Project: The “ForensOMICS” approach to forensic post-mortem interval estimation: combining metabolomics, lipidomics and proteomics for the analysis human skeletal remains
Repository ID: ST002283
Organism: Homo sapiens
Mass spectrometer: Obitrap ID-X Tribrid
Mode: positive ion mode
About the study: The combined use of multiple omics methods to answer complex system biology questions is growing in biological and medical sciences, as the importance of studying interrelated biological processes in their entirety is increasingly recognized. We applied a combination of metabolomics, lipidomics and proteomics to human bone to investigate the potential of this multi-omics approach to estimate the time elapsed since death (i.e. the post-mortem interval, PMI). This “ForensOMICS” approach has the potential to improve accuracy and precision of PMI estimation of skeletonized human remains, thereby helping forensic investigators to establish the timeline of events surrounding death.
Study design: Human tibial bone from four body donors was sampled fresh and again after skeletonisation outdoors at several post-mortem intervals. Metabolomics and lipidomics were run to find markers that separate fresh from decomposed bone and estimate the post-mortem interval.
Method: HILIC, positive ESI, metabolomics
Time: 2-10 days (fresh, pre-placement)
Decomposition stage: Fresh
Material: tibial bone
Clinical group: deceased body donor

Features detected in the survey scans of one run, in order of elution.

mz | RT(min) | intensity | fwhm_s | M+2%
681.995 | 9.73 | 2.0e5 | 9 | -
659.982 | 9.73 | 1.9e5 | 39 | -
747.532 | 9.73 | 1.8e5 | 32 | -
520.331 | 9.73 | 1.7e5 | 44 | -
769.545 | 9.73 | 1.6e5 | 11 | -
637.968 | 9.73 | 1.6e5 | 44 | -
645.464 | 9.73 | 1.3e5 | 56 | -
601.438 | 9.73 | 1.3e5 | 42 | -
689.490 | 9.73 | 1.1e5 | 8 | -
791.558 | 9.73 | 9.9e4 | 34 | -
652.410 | 9.73 | 9.0e4 | 50 | -
527.903 | 9.73 | 8.9e4 | 8 | -
734.018 | 9.73 | 8.2e4 | 20 | -
505.389 | 9.73 | 8.1e4 | 93 | -
284.206 | 9.73 | 7.1e4 | 21 | -
356.909 | 9.73 | 6.4e4 | 17 | -
860.665 | 9.73 | 5.1e4 | 5 | -
396.224 | 9.74 | 1.7e5 | 5 | -
777.542 | 9.74 | 4.9e4 | 21 | -
493.984 | 9.74 | 5.4e4 | 3 | -
122.081 | 9.74 | 4.9e4 | 5 | -
239.111 | 9.76 | 1.0e5 | 5 | -
350.179 | 9.76 | 1.0e5 | 6 | -
336.163 | 9.76 | 7.4e4 | 3 | -
351.164 | 9.76 | 4.9e4 | 7 | -
312.015 | 9.77 | 1.9e5 | 7 | -
407.201 | 9.77 | 1.3e5 | 4 | -
366.175 | 9.77 | 1.1e5 | 6 | -
114.066 | 9.77 | 1.0e5 | 3 | -
534.263 | 9.77 | 8.6e4 | 4 | -
418.206 | 9.77 | 7.8e4 | 5 | -
455.308 | 9.77 | 6.2e4 | 4 | -
126.055 | 9.78 | 3.1e5 | 5 | -
244.027 | 9.78 | 1.5e5 | 6 | -
482.143 | 9.78 | 1.3e5 | 3 | -
298.980 | 9.78 | 9.9e4 | 5 | -
465.066 | 9.78 | 7.0e4 | 5 | -
550.130 | 9.78 | 5.6e4 | 4 | -
613.211 | 9.78 | 5.6e4 | 2 | -
366.968 | 9.78 | 5.6e4 | 6 | -
238.010 | 9.78 | 5.5e4 | 5 | -
581.314 | 9.78 | 5.3e4 | 4 | -
329.091 | 9.79 | 3.3e5 | 4 | -
285.127 | 9.79 | 2.6e5 | 3 | -
438.179 | 9.79 | 1.6e5 | 3 | -
263.145 | 9.79 | 1.4e5 | 3 | -
397.079 | 9.79 | 1.1e5 | 5 | -
416.197 | 9.79 | 9.0e4 | 3 | -
393.186 | 9.79 | 6.0e4 | 6 | -
437.235 | 9.79 | 5.5e4 | 7 | -
591.229 | 9.79 | 5.4e4 | 3 | -
569.248 | 9.79 | 5.1e4 | 2 | -
133.073 | 9.80 | 2.4e5 | 4 | -
244.128 | 9.80 | 2.2e5 | 4 | -
114.066 | 9.80 | 2.0e5 | 3 | -
490.238 | 9.80 | 1.6e5 | 5 | -
460.161 | 9.80 | 1.4e5 | 3 | -
468.256 | 9.80 | 7.5e4 | 5 | -
131.650 | 9.80 | 6.7e4 | 2 | -
132.505 | 9.80 | 6.5e4 | 2 | -
561.274 | 9.80 | 6.0e4 | 7 | -
464.222 | 9.80 | 5.9e4 | 5 | -
305.998 | 9.82 | 6.2e4 | 6 | -
307.137 | 9.83 | 3.1e5 | 5 | -
126.055 | 9.83 | 2.4e5 | 2 | -
322.148 | 9.83 | 2.3e5 | 4 | -
285.155 | 9.83 | 2.1e5 | 5 | -
210.084 | 9.83 | 1.0e5 | 5 | -
188.102 | 9.83 | 9.6e4 | 5 | -
295.137 | 9.83 | 7.9e4 | 5 | -
373.986 | 9.83 | 5.3e4 | 6 | -
380.003 | 9.83 | 5.0e4 | 6 | -
130.159 | 9.84 | 3.1e5 | 10 | -
341.181 | 9.84 | 2.0e5 | 5 | -
300.166 | 9.84 | 1.1e5 | 3 | -
392.190 | 9.84 | 6.3e4 | 7 | -
301.234 | 9.84 | 5.8e4 | 5 | -
253.127 | 9.84 | 5.3e4 | 3 | -
315.166 | 9.87 | 5.8e4 | 6 | -
126.055 | 9.88 | 3.0e5 | 3 | -
489.242 | 9.88 | 6.1e4 | 6 | -
467.260 | 9.88 | 5.2e4 | 7 | -
239.111 | 9.89 | 8.6e4 | 4 | -
362.926 | 9.89 | 7.1e4 | 20 | -
125.986 | 9.90 | 1.2e5 | 46 | -
281.904 | 9.90 | 6.8e4 | 9 | -
349.891 | 9.90 | 4.8e4 | 9 | -
306.894 | 9.91 | 5.2e4 | 8 | -
299.171 | 9.92 | 8.1e4 | 4 | -
469.240 | 9.93 | 5.7e4 | 11 | -
302.182 | 9.93 | 5.4e4 | 7 | -
174.459 | 9.93 | 9.3e4 | 11 | -
430.913 | 9.95 | 7.6e4 | 21 | -
294.938 | 9.95 | 6.9e4 | 21 | -
198.084 | 9.96 | 5.0e4 | 5 | -
168.074 | 9.97 | 2.5e5 | 4 | -
398.203 | 9.97 | 8.7e4 | 5 | -
287.218 | 9.98 | 2.0e5 | 4 | -
307.137 | 9.98 | 7.7e4 | 4 | -
464.222 | 9.98 | 7.4e4 | 4 | -
